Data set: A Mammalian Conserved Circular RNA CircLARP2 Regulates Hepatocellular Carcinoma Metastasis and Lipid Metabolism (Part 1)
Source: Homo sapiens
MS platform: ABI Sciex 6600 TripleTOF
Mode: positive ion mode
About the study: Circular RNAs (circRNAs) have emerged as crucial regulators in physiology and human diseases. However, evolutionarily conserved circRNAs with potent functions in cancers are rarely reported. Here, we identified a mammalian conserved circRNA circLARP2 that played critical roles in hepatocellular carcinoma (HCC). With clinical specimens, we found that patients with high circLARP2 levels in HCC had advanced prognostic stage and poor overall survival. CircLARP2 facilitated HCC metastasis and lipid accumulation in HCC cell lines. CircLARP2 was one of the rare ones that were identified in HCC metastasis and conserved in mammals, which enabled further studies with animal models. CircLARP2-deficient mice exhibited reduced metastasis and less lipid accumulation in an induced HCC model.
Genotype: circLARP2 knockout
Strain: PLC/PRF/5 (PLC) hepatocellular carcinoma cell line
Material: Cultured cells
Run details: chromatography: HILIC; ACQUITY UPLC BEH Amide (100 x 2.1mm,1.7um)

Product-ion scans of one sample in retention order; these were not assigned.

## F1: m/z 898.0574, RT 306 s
570.052 | 999
488.043 | 223
324.037 | 127
652.046 | 105
734.047 | 74
515.010 | 67
406.049 | 49
268.990 | 47
433.021 | 46
597.013 | 24
679.013 | 24

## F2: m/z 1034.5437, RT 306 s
515.001 | 999
843.026 | 705
432.995 | 578
678.998 | 546
1007.028 | 534
597.027 | 407
268.994 | 390
925.019 | 370
760.998 | 365
570.052 | 363
898.063 | 302
980.050 | 256
652.036 | 227
1007.082 | 203
515.993 | 195
324.039 | 186
734.044 | 183
816.044 | 163

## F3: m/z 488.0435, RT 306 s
160.035 | 999
242.044 | 93
324.042 | 76

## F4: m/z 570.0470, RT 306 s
324.039 | 999
160.035 | 545
242.037 | 72
268.999 | 29

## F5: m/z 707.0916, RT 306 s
269.001 | 999
379.077 | 796
324.027 | 629
432.997 | 558
160.033 | 490
186.995 | 331
515.020 | 228
514.981 | 206
434.007 | 185
488.049 | 184
516.018 | 162
570.036 | 132
515.993 | 128
325.042 | 112
269.998 | 111
489.056 | 108
543.089 | 99
104.990 | 92

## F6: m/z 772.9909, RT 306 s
269.003 | 999
432.994 | 254
702.981 | 210
186.986 | 206
620.985 | 160
703.011 | 124
351.002 | 100
538.983 | 100
104.988 | 75
514.981 | 75
324.039 | 50
374.957 | 50
456.976 | 50
515.007 | 50
539.003 | 50
620.932 | 50
269.988 | 25
324.062 | 25

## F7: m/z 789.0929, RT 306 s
268.996 | 999
324.037 | 691
432.997 | 630
515.010 | 543
379.072 | 448
543.089 | 311
625.099 | 278
488.049 | 253
570.059 | 232
186.992 | 185
625.064 | 170
516.012 | 169
571.039 | 144
596.986 | 141
160.040 | 130
350.994 | 130
679.031 | 125
270.000 | 121

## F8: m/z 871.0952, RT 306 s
514.988 | 999
432.997 | 913
269.006 | 804
570.032 | 694
516.009 | 603
543.099 | 590
625.061 | 581
570.066 | 515
571.049 | 471
324.039 | 415
488.043 | 369
597.034 | 364
679.009 | 350
350.997 | 335
379.096 | 331
434.010 | 300
843.021 | 294
680.013 | 276

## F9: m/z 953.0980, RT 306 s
515.013 | 999
625.082 | 518
269.006 | 428
596.993 | 426
433.015 | 405
679.009 | 334
570.039 | 294
762.018 | 261
516.006 | 253
761.017 | 225
843.001 | 221
350.997 | 211
571.053 | 189
434.010 | 188
488.046 | 178
844.021 | 167
543.108 | 156
680.002 | 152

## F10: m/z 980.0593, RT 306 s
570.049 | 999
652.046 | 800
734.066 | 504
488.043 | 394
816.051 | 249
515.007 | 246
268.994 | 203
324.037 | 187
432.997 | 156
679.009 | 147
898.046 | 128
597.017 | 107
843.005 | 105
761.036 | 83
925.032 | 43
761.060 | 39
351.007 | 29
762.025 | 29

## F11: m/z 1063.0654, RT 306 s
899.052 | 999
735.049 | 877
817.063 | 590
734.070 | 500
570.042 | 383
571.049 | 323
679.005 | 305
515.007 | 303
843.005 | 269
653.048 | 266
652.035 | 245
734.021 | 242
898.104 | 206
597.006 | 204
981.057 | 204
898.046 | 190
981.092 | 180
761.005 | 173

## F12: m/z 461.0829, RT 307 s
160.037 | 999
297.088 | 126
104.998 | 101
297.071 | 101
161.046 | 76
186.999 | 76
297.112 | 76
324.050 | 76
379.091 | 76
268.992 | 51
269.024 | 51
379.063 | 51
132.989 | 25
161.027 | 25
162.047 | 25
162.059 | 25
188.002 | 25
242.020 | 25

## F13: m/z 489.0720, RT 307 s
160.033 | 999
161.036 | 472
325.037 | 121
325.062 | 61
242.031 | 47
243.038 | 47
324.032 | 47
325.022 | 47
186.990 | 23
325.075 | 23

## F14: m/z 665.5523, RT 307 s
324.044 | 999
268.989 | 938
160.032 | 409
488.052 | 323
433.012 | 312
515.004 | 277
186.995 | 249
570.025 | 158
406.049 | 126
351.015 | 108
570.086 | 101
351.002 | 94
104.990 | 74
242.040 | 74
277.985 | 44
325.049 | 44
442.006 | 44
524.001 | 44

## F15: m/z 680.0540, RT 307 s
268.996 | 999
270.004 | 434
434.013 | 402
433.006 | 244
186.993 | 104
516.002 | 80
350.999 | 77
352.008 | 68
514.997 | 38
104.991 | 25
188.000 | 21

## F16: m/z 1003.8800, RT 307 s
839.997 | 999
922.017 | 745
758.035 | 694
758.008 | 678
270.004 | 543
268.996 | 435
433.009 | 435
676.013 | 435
433.998 | 326
761.048 | 326
922.064 | 326
379.072 | 217
432.974 | 217
432.992 | 217
433.027 | 217
434.018 | 217
515.017 | 217
594.026 | 217

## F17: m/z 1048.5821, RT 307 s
515.004 | 999
843.021 | 676
433.006 | 463
679.005 | 457
761.021 | 409
844.017 | 397
597.013 | 384
925.023 | 372
1007.032 | 301
515.996 | 294
1008.018 | 251
268.996 | 242
925.998 | 225
680.031 | 197
762.002 | 195
598.016 | 177
434.007 | 82
350.999 | 75

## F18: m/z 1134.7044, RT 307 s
515.004 | 999
843.017 | 683
760.986 | 496
433.003 | 492
597.017 | 402
1007.055 | 402
269.003 | 377
570.049 | 377
678.987 | 377
925.006 | 377
1007.014 | 377
433.024 | 302
596.989 | 302
761.009 | 302
761.064 | 302
844.034 | 302
898.029 | 302
925.053 | 302

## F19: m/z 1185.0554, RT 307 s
816.059 | 999
843.009 | 999
515.007 | 749
734.051 | 749
843.030 | 749
856.996 | 749
898.046 | 749
898.075 | 749
980.076 | 749
1035.127 | 749
1144.028 | 749
269.001 | 500
433.000 | 500
514.985 | 500
570.039 | 500
597.013 | 500
625.085 | 500
678.976 | 500

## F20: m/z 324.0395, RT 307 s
160.035 | 999

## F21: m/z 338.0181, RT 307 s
195.998 | 999
174.014 | 883
160.032 | 210
104.993 | 157
186.990 | 52

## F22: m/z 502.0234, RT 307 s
277.994 | 999
160.037 | 288
174.011 | 270
104.988 | 266
195.990 | 249
186.994 | 240
256.025 | 202
104.994 | 186
268.997 | 185
324.042 | 169
338.019 | 112
359.994 | 106
161.039 | 72
324.057 | 72
242.038 | 54
242.053 | 36
270.014 | 36
325.040 | 36

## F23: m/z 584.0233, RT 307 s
278.004 | 999
360.005 | 675
338.027 | 598
269.008 | 483
324.045 | 471
442.006 | 461
186.992 | 296
160.037 | 289
104.991 | 151
325.042 | 124
174.011 | 99
256.009 | 99
161.047 | 74
195.996 | 74
270.007 | 74
432.989 | 74
242.040 | 49
269.989 | 49

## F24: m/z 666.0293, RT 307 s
442.000 | 999
269.003 | 925
324.047 | 614
360.002 | 587
277.992 | 489
338.011 | 414
523.998 | 299
433.009 | 284
160.032 | 257
186.999 | 238
433.021 | 224
270.002 | 134
434.019 | 134
570.053 | 134
325.037 | 134
420.006 | 107
488.025 | 107
488.081 | 107

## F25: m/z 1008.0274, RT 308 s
680.017 | 999
515.007 | 802
844.022 | 689
679.020 | 556
516.009 | 535
762.022 | 403
597.014 | 249
598.010 | 206
843.030 | 187
433.001 | 183
761.022 | 153
926.029 | 102
269.001 | 86
434.007 | 71
517.009 | 36
925.016 | 32
270.000 | 31
1008.019 | 28

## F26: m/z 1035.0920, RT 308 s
515.014 | 999
433.009 | 636
679.024 | 532
843.034 | 495
597.003 | 442
1008.037 | 401
1007.033 | 366
268.992 | 361
925.028 | 340
761.014 | 323
516.000 | 293
570.063 | 283
680.013 | 279
844.018 | 247
844.055 | 219
707.101 | 205
899.099 | 185
680.064 | 180

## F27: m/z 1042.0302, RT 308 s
515.001 | 999
678.995 | 676
597.017 | 613
843.014 | 613
268.997 | 507
433.001 | 507
760.987 | 507
852.018 | 507
1017.047 | 507
515.996 | 405
770.003 | 405
770.034 | 405
924.999 | 405
934.017 | 405
1016.043 | 405
516.016 | 304
598.010 | 304
606.016 | 304

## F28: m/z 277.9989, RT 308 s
196.002 | 999

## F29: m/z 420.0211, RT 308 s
195.994 | 999
174.011 | 849
277.990 | 467
104.994 | 202
186.996 | 200
256.018 | 178
160.039 | 44
269.006 | 22

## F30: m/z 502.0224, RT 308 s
277.999 | 999
174.016 | 328
195.996 | 315
256.022 | 232
186.994 | 165
338.024 | 108
360.000 | 88
104.990 | 72
160.035 | 61
268.997 | 34

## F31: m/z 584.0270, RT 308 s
277.994 | 999
338.019 | 718
360.005 | 570
442.006 | 444
268.994 | 168
256.009 | 127
186.994 | 114
160.033 | 83
324.037 | 68
195.992 | 61
174.009 | 49
104.994 | 28
269.998 | 23

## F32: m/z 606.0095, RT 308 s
278.001 | 999
359.997 | 687
442.000 | 400
195.981 | 56
195.994 | 56
269.006 | 56
351.002 | 56
268.990 | 38
433.018 | 38
523.991 | 38
524.017 | 38

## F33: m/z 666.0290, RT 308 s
442.009 | 999
338.019 | 529
360.002 | 454
277.999 | 428
523.985 | 287
268.997 | 243
256.016 | 78
502.019 | 71
324.037 | 68
432.998 | 62
420.023 | 55
187.007 | 48
174.016 | 33
160.030 | 29
488.037 | 27
606.016 | 27
104.995 | 22
195.998 | 22

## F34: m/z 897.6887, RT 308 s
570.043 | 999
515.007 | 407
488.040 | 365
432.995 | 308
324.040 | 257
269.003 | 231
734.048 | 165
652.054 | 143
679.017 | 138
597.010 | 122
761.010 | 109
843.006 | 85
406.052 | 81
842.973 | 78
186.999 | 68
816.052 | 46
350.992 | 43
679.068 | 43

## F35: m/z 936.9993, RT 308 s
515.004 | 999
433.004 | 835
269.003 | 753
596.990 | 393
784.951 | 393
784.994 | 393
432.971 | 391
866.960 | 391
867.001 | 391
679.020 | 295
761.006 | 295
351.021 | 197
538.968 | 197
570.009 | 197
570.043 | 197
570.063 | 197
597.038 | 197
608.998 | 197

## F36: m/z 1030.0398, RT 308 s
515.020 | 999
843.022 | 787
515.001 | 738
761.014 | 628
268.994 | 549
597.038 | 549
432.992 | 547
679.013 | 439
679.039 | 439
852.010 | 439
852.047 | 439
432.980 | 330
596.996 | 330
760.987 | 330
842.965 | 330
843.063 | 330
924.986 | 330
925.076 | 330

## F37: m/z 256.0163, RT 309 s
174.014 | 999
196.000 | 644
104.995 | 181
112.958 | 135
84.964 | 90

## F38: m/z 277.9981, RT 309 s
195.994 | 999
174.016 | 250

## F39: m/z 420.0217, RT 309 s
195.998 | 999
174.014 | 978
278.001 | 473
256.015 | 170
104.990 | 144
186.992 | 98

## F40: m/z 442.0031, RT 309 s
195.994 | 999
277.997 | 596
174.003 | 32
187.994 | 32
256.018 | 32
269.003 | 32

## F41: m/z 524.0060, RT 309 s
277.999 | 999
195.992 | 256
360.002 | 218
104.991 | 28
268.990 | 28
442.003 | 28

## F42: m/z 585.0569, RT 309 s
279.003 | 999
277.999 | 761
339.030 | 659
361.003 | 647
443.008 | 552
338.011 | 454
442.003 | 364
359.997 | 361
268.996 | 330
256.983 | 246
195.994 | 171
187.001 | 160
257.028 | 148
338.975 | 146
175.017 | 118
256.018 | 118
104.991 | 89
174.009 | 89

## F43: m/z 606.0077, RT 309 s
278.001 | 999
360.002 | 776
442.003 | 367
195.990 | 52
523.998 | 41
104.988 | 21
187.001 | 21
269.003 | 21
277.147 | 21
523.975 | 21
524.030 | 21

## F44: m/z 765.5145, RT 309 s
268.994 | 999
524.023 | 510
688.006 | 510
605.988 | 508
432.992 | 408
442.015 | 408
523.978 | 408
186.992 | 306
514.991 | 306
515.017 | 306
606.019 | 306
606.040 | 306
688.036 | 306
104.990 | 204
269.026 | 204
270.005 | 204
271.001 | 204
278.001 | 204

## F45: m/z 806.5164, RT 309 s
269.001 | 999
433.001 | 812
515.004 | 750
606.015 | 641
688.006 | 468
432.980 | 420
524.001 | 327
769.999 | 325
606.040 | 260
687.969 | 260
187.001 | 196
360.008 | 196
442.000 | 196
597.003 | 196
770.053 | 196
515.052 | 195
688.065 | 195
350.981 | 131

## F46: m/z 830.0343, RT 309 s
606.008 | 999
524.010 | 639
688.010 | 338
442.006 | 293
502.019 | 98
515.004 | 63
584.037 | 60
360.002 | 55
433.006 | 54
268.999 | 54
338.014 | 50
584.017 | 49
770.022 | 46
278.006 | 37
324.040 | 32
360.021 | 28

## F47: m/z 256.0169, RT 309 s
174.014 | 999
195.996 | 292
104.990 | 85
84.962 | 64
112.957 | 64

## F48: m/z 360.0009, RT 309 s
196.000 | 999
112.963 | 58

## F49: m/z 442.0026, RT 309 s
195.996 | 999
278.001 | 482
195.381 | 26

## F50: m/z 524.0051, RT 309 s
277.992 | 999
195.990 | 245
360.000 | 206

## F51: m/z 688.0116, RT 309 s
442.009 | 999
360.008 | 377
278.004 | 262
524.010 | 231
606.008 | 45
195.998 | 21

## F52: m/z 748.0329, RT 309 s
524.004 | 999
442.006 | 679
606.008 | 261
360.005 | 145
502.025 | 95
338.024 | 84
268.999 | 76
277.999 | 74
420.017 | 63
432.998 | 51
687.995 | 29
688.025 | 24
584.041 | 23

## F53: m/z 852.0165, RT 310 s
606.002 | 999
524.004 | 940
688.014 | 418
441.994 | 322
770.014 | 77
360.010 | 68
268.996 | 28
277.987 | 23

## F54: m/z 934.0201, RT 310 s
606.008 | 999
688.010 | 731
770.034 | 444
524.014 | 307
852.030 | 135
442.018 | 117
268.992 | 29
515.004 | 29
359.994 | 22
433.001 | 22
515.023 | 22
604.111 | 22

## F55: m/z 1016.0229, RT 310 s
688.017 | 999
852.026 | 968
770.014 | 820
606.002 | 315
934.004 | 235
934.042 | 177
524.001 | 163
433.009 | 52
268.994 | 44
441.994 | 44
514.985 | 26
596.993 | 26
597.010 | 26

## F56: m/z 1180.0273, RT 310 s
1016.025 | 999
852.026 | 915
934.012 | 421
770.018 | 232
1098.040 | 208
1180.016 | 174
687.992 | 160
934.102 | 93
515.004 | 80
1097.956 | 79
597.013 | 64
433.006 | 48
688.058 | 48
268.994 | 32
524.001 | 32
605.988 | 32
606.050 | 32
680.009 | 32

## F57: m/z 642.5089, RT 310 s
269.010 | 999
442.006 | 516
524.023 | 516
104.992 | 344
186.991 | 344
277.996 | 344
433.021 | 344
268.975 | 172
278.018 | 172
351.015 | 172
359.997 | 172
432.994 | 172
442.021 | 172
514.988 | 172
523.994 | 172
524.052 | 172
606.001 | 172

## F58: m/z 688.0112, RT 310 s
442.003 | 999
360.005 | 463
524.000 | 310
277.992 | 289
606.008 | 36
196.000 | 34

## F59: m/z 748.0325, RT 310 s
524.007 | 999
442.006 | 793
606.018 | 312
359.999 | 156
338.013 | 123
502.034 | 117
277.994 | 62
269.005 | 58
420.017 | 46
433.009 | 44
687.995 | 36
351.007 | 22

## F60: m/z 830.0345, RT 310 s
606.015 | 999
524.007 | 624
688.024 | 323
441.997 | 256
502.018 | 92
515.013 | 70
359.991 | 53
770.014 | 51
584.016 | 51
338.018 | 43
269.003 | 42
432.988 | 34
277.987 | 22
278.004 | 20
